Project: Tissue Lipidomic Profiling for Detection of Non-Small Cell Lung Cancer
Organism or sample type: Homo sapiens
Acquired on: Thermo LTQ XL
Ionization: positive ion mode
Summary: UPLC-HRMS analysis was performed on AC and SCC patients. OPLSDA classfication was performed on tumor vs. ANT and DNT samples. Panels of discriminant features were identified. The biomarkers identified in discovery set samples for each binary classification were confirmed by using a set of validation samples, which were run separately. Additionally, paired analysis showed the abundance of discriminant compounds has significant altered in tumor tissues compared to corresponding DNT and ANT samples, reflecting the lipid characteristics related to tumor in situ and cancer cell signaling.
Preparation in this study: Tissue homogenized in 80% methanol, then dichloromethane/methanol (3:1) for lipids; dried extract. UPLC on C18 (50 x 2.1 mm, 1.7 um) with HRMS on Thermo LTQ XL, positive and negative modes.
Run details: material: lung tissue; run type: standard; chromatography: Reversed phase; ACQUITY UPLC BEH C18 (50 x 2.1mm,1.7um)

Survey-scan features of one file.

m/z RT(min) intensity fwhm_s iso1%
119.090 16.23 2.0e5 65 -
163.112 16.23 2.0e5 10 -
382.331 16.23 2.0e5 19 -
982.863 16.25 3.8e5 6 -
482.405 16.25 2.5e5 171 -
502.317 16.25 2.1e5 89 -
556.442 16.25 2.1e5 51 -
155.107 16.25 1.9e5 13 -
820.738 16.25 1.7e5 28 -
235.169 16.25 1.2e5 8 -
183.092 16.25 1.2e5 9 -
106.315 16.27 2.7e5 5 -
213.197 16.27 2.6e5 5 -
124.087 16.27 2.5e5 10 -
195.138 16.27 1.5e5 15 -
432.280 16.29 2.5e5 55 -
489.313 16.29 1.8e5 12 -
457.277 16.31 1.8e5 41 -
172.170 16.31 1.7e5 9 -
230.175 16.31 1.6e5 12 -
399.347 16.31 1.3e5 12 -
283.175 16.33 2.0e5 65 -
355.368 16.35 2.2e5 22 -
364.121 16.35 2.1e5 56 -
131.162 16.35 2.0e5 14 -
721.577 16.35 1.8e5 24 -
540.447 16.35 1.4e5 8 -
918.848 16.37 2.2e5 12 -
132.102 16.37 2.1e5 101 -
174.128 16.37 2.0e5 12 -
425.304 16.37 1.3e5 16 -
205.058 16.39 2.7e5 8 -
919.850 16.39 2.3e5 12 -
144.175 16.39 1.9e5 27 -
923.803 16.39 1.9e5 7 -
709.515 16.39 1.9e5 8 -
338.325 16.39 1.5e5 12 -
173.092 16.41 2.1e5 83 -
242.284 16.41 2.0e5 50 -
887.745 16.41 1.9e5 7 -
867.515 16.41 1.8e5 12 -
167.107 16.41 1.8e5 31 -
248.118 16.41 1.7e5 14 -
205.076 16.43 3.1e5 24 -
289.020 16.43 2.2e5 21 -
267.176 16.43 2.1e5 26 -
493.349 16.43 2.0e5 41 -
680.424 16.43 1.9e5 10 -
163.123 16.43 1.8e5 13 -
416.393 16.43 1.7e5 7 -
474.303 16.43 1.6e5 9 -
659.409 16.45 2.4e5 26 -
598.577 16.45 2.0e5 12 -
1028.556 16.47 2.0e5 8 -
635.501 16.47 2.0e5 10 -
435.364 16.47 1.8e5 6 -
189.094 16.47 1.3e5 9 -
937.818 16.49 3.1e5 12 95
722.504 16.49 2.6e5 40 -
158.096 16.49 1.6e5 12 -
424.363 16.50 2.3e5 84 -
482.307 16.50 2.1e5 26 -
658.913 16.50 2.0e5 19 -
295.227 16.50 1.8e5 7 -
138.055 16.50 1.7e5 49 -
292.128 16.50 1.6e5 10 -
322.319 16.50 1.4e5 6 -
927.776 16.52 3.7e5 6 46
100.195 16.52 3.5e5 5 -
476.307 16.52 2.0e5 51 -
215.125 16.52 1.9e5 23 -
162.149 16.52 1.9e5 92 -
142.123 16.52 1.7e5 24 -
770.613 16.52 1.6e5 10 -
259.081 16.52 1.6e5 10 -
429.341 16.52 1.6e5 16 -
214.180 16.52 1.6e5 15 -
300.202 16.52 1.4e5 24 -
832.735 16.52 1.4e5 6 -
125.986 16.54 1.5e5 17 -
163.112 16.54 1.5e5 9 -
143.082 16.56 2.2e5 14 -
721.645 16.58 2.1e5 13 -
197.037 16.58 1.3e5 10 -
124.087 16.60 2.6e5 45 -
163.133 16.60 1.9e5 22 -
441.298 16.60 1.6e5 38 -
183.086 16.60 1.6e5 14 -
205.077 16.62 3.9e5 24 -
624.236 16.62 1.9e5 31 -
298.244 16.62 1.9e5 29 -
283.263 16.62 1.8e5 31 -
877.804 16.62 1.6e5 17 -
651.567 16.62 1.1e5 6 -
925.819 16.64 3.6e5 9 74
946.879 16.64 3.3e5 8 46
206.046 16.64 1.9e5 22 -
115.076 16.64 1.8e5 22 -
163.123 16.64 1.8e5 13 -
181.122 16.64 1.6e5 22 -
